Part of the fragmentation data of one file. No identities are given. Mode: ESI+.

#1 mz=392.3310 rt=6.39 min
1) 392.3310 999

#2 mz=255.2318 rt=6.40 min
1) 81.0447 38
2) 171.1492 35
3) 202.0777 999
4) 203.0808 138
5) 255.2318 50

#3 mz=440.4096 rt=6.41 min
1) 59.0492 999
2) 440.4098 810

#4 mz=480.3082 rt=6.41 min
1) 339.2894 999
2) 480.3087 524

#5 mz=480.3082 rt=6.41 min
1) 339.2894 999
2) 480.3087 913

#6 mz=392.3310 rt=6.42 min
1) 69.0699 259
2) 392.3315 999

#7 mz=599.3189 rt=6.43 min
1) 599.3189 999

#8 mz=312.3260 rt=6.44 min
1) 294.3156 77
2) 312.3262 999

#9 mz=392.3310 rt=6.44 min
1) 69.0699 246
2) 392.3314 999

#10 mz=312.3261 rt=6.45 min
1) 294.3154 81
2) 312.3262 999

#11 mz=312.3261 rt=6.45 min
1) 294.3155 78
2) 312.3262 999

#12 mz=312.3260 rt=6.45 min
1) 294.3156 80
2) 312.3262 999

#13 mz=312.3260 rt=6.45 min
1) 294.3155 70
2) 312.3262 999

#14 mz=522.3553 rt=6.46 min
1) 184.0734 999
2) 522.3552 839

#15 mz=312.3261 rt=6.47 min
1) 55.0543 137
2) 312.3263 999

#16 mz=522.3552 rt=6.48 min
1) 184.0734 999
2) 522.3550 838

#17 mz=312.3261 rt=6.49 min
1) 312.3261 999

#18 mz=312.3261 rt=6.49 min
1) 55.0543 108
2) 312.3262 999

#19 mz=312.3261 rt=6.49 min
1) 57.0699 126
2) 312.3262 999

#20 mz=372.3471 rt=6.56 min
1) 372.3471 999

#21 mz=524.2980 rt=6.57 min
1) 524.2980 999

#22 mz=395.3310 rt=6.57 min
1) 394.3290 720
2) 395.3310 999

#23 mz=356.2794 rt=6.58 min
1) 356.2794 999

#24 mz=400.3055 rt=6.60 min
1) 400.3055 999

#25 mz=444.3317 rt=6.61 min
1) 427.3053 999

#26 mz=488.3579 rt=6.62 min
1) 471.3314 827
2) 488.3584 999

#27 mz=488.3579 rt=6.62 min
1) 471.3313 926
2) 488.3582 999

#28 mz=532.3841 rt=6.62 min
1) 532.3846 999

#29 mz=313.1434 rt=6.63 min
1) 313.1434 999

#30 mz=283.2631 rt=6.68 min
1) 265.2524 999
